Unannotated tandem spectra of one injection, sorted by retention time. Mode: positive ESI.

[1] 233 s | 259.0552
| m/z | rel. int. |
|---|---|
| 101.9496 | 22 |
| 113.9707 | 26 |
| 115.0548 | 28 |
| 118.9753 | 5 |
| 135.9029 | 21 |
| 139.0581 | 13 |
| 142.0691 | 17 |
| 147.0826 | 17 |
| 147.1574 | 9 |
| 152.0655 | 25 |
| 153.0653 | 61 |
| 155.0471 | 18 |
| 165.0704 | 24 |
| 166.0756 | 100 |
| 167.0852 | 48 |
| 168.0871 | 40 |
| 170.1152 | 5 |
| 184.9903 | 20 |
| 194.9306 | 22 |
| 240.1760 | 15 |
| 242.0705 | 21 |
| 244.1093 | 15 |

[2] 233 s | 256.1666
| m/z | rel. int. |
|---|---|
| 59.0272 | 8 |
| 69.8785 | 7 |
| 92.9685 | 7 |
| 101.9537 | 8 |
| 108.0346 | 10 |
| 117.0553 | 8 |
| 128.0563 | 7 |
| 129.9462 | 12 |
| 137.9034 | 7 |
| 142.8530 | 11 |
| 149.9082 | 7 |
| 151.0522 | 12 |
| 152.0622 | 46 |
| 153.0658 | 11 |
| 155.0421 | 8 |
| 157.1783 | 13 |
| 165.0682 | 35 |
| 165.1547 | 9 |
| 166.0751 | 23 |
| 167.0853 | 100 |
| 168.0848 | 7 |
| 169.0965 | 7 |

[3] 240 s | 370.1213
| m/z | rel. int. |
|---|---|
| 50.0213 | 11 |
| 70.9406 | 11 |
| 88.8994 | 13 |
| 107.0356 | 9 |
| 126.0550 | 13 |
| 134.0441 | 77 |
| 135.0456 | 12 |
| 145.0498 | 10 |
| 150.1347 | 12 |
| 160.1968 | 13 |
| 169.9878 | 10 |
| 170.0245 | 100 |
| 171.0230 | 12 |
| 172.0204 | 15 |
| 173.9893 | 12 |
| 195.1391 | 12 |
| 216.9825 | 9 |
| 238.0850 | 72 |
| 240.0853 | 23 |
| 267.0417 | 13 |
| 306.0685 | 10 |
| 328.0885 | 12 |

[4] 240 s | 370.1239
| m/z | rel. int. |
|---|---|
| 80.8930 | 21 |
| 96.9579 | 17 |
| 103.0174 | 15 |
| 127.1232 | 22 |
| 134.0457 | 86 |
| 136.0676 | 26 |
| 152.0550 | 25 |
| 162.9595 | 24 |
| 170.0222 | 72 |
| 171.0196 | 17 |
| 172.0234 | 39 |
| 185.1201 | 33 |
| 216.0307 | 20 |
| 238.0429 | 28 |
| 238.0844 | 100 |
| 239.0913 | 46 |
| 240.0803 | 18 |
| 241.0803 | 21 |
| 259.0588 | 22 |
| 332.0371 | 16 |
| 349.2013 | 20 |
| 353.2597 | 18 |

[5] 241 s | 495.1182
| m/z | rel. int. |
|---|---|
| 170.7984 | 33 |
| 193.0981 | 19 |
| 194.0341 | 15 |
| 231.1050 | 14 |
| 256.8627 | 21 |
| 259.0570 | 100 |
| 260.0636 | 18 |
| 263.0174 | 33 |
| 289.0682 | 16 |
| 323.2232 | 24 |
| 326.9250 | 28 |
| 329.8610 | 17 |
| 331.0441 | 11 |
| 339.1104 | 18 |
| 356.0446 | 14 |
| 366.8972 | 31 |
| 393.2164 | 18 |
| 409.8347 | 19 |
| 463.2297 | 27 |
| 478.0874 | 15 |
| 492.2784 | 13 |
| 493.2636 | 17 |

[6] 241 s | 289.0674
| m/z | rel. int. |
|---|---|
| 88.0288 | 28 |
| 89.0194 | 24 |
| 107.9641 | 21 |
| 115.0345 | 100 |
| 115.0570 | 25 |
| 117.0246 | 23 |
| 117.0701 | 25 |
| 118.0563 | 25 |
| 124.9756 | 21 |
| 134.0942 | 24 |
| 141.0163 | 26 |
| 141.0741 | 20 |
| 143.0074 | 25 |
| 146.9713 | 27 |
| 147.0910 | 55 |
| 168.9978 | 22 |
| 179.0050 | 24 |
| 181.0774 | 22 |
| 183.9059 | 23 |
| 192.0842 | 25 |
| 227.9056 | 27 |
| 247.8046 | 21 |

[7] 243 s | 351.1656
| m/z | rel. int. |
|---|---|
| 105.0331 | 16 |
| 110.0964 | 17 |
| 123.0804 | 20 |
| 130.1388 | 18 |
| 130.9324 | 21 |
| 146.0269 | 19 |
| 146.0774 | 18 |
| 154.0867 | 92 |
| 154.1106 | 19 |
| 155.0864 | 19 |
| 159.0399 | 16 |
| 169.0936 | 16 |
| 170.0811 | 21 |
| 180.0803 | 100 |
| 180.1201 | 16 |
| 181.0858 | 45 |
| 182.0883 | 32 |
| 194.9415 | 18 |
| 195.0610 | 22 |
| 274.8945 | 17 |
| 295.1500 | 19 |
| 310.1347 | 18 |

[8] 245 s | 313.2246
| m/z | rel. int. |
|---|---|
| 56.9072 | 25 |
| 63.9837 | 15 |
| 133.9814 | 19 |
| 153.0213 | 17 |
| 153.9509 | 11 |
| 163.1094 | 16 |
| 168.0858 | 19 |
| 169.0937 | 14 |
| 183.9709 | 19 |
| 184.1113 | 51 |
| 185.1181 | 22 |
| 186.1179 | 17 |
| 212.1023 | 15 |
| 212.1335 | 17 |
| 213.1530 | 12 |
| 216.1243 | 14 |
| 231.8105 | 11 |
| 240.1757 | 17 |
| 241.1267 | 16 |
| 267.9368 | 11 |
| 268.2108 | 15 |
| 313.2256 | 100 |

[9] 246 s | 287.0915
| m/z | rel. int. |
|---|---|
| 99.0622 | 41 |
| 99.9318 | 32 |
| 115.0326 | 100 |
| 120.0827 | 33 |
| 123.9543 | 40 |
| 132.9650 | 35 |
| 137.9405 | 37 |
| 139.1541 | 62 |
| 141.0056 | 82 |
| 141.0789 | 36 |
| 145.0798 | 39 |
| 147.0928 | 63 |
| 151.9791 | 43 |
| 164.9242 | 35 |
| 171.1054 | 48 |
| 178.9598 | 40 |
| 184.1131 | 35 |
| 185.1157 | 45 |
| 186.1205 | 36 |
| 198.0665 | 47 |
| 230.9354 | 41 |
| 268.2039 | 41 |

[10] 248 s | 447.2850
| m/z | rel. int. |
|---|---|
| 123.0762 | 14 |
| 123.1601 | 5 |
| 137.0957 | 12 |
| 145.1194 | 17 |
| 163.9010 | 12 |
| 247.1437 | 11 |
| 254.7172 | 20 |
| 260.1685 | 6 |
| 265.1068 | 19 |
| 295.1915 | 18 |
| 298.2188 | 16 |
| 325.0493 | 15 |
| 359.2555 | 16 |
| 365.1457 | 17 |
| 387.4009 | 13 |
| 401.8396 | 13 |
| 447.2905 | 100 |

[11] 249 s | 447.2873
| m/z | rel. int. |
|---|---|
| 129.0537 | 11 |
| 139.0697 | 10 |
| 241.1144 | 7 |
| 259.8860 | 12 |
| 264.0416 | 8 |
| 275.1688 | 7 |
| 276.1470 | 12 |
| 290.8645 | 6 |
| 300.8712 | 12 |
| 317.9937 | 14 |
| 324.2316 | 13 |
| 348.8853 | 8 |
| 363.9941 | 9 |
| 394.8047 | 13 |
| 403.0294 | 10 |
| 404.2731 | 12 |
| 421.7870 | 14 |
| 447.2892 | 100 |

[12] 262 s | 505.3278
| m/z | rel. int. |
|---|---|
| 122.9590 | 6 |
| 136.9534 | 9 |
| 177.9839 | 10 |
| 185.1307 | 6 |
| 208.0921 | 8 |
| 219.0836 | 8 |
| 261.8369 | 8 |
| 280.8165 | 7 |
| 364.8181 | 7 |
| 374.2223 | 10 |
| 375.8990 | 8 |
| 376.8760 | 9 |
| 394.3890 | 9 |
| 399.1465 | 6 |
| 405.0212 | 8 |
| 413.8127 | 9 |
| 425.3871 | 6 |
| 432.8539 | 7 |
| 435.8903 | 6 |
| 436.9090 | 6 |
| 500.3210 | 12 |
| 505.3337 | 100 |

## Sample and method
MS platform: maXis
Study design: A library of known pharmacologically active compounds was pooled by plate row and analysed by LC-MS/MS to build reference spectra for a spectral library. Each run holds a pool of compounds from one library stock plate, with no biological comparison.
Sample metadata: dose: 10 µM; extract: methanol; run type: standard
Dataset: NIH Pharmacologically Active Library
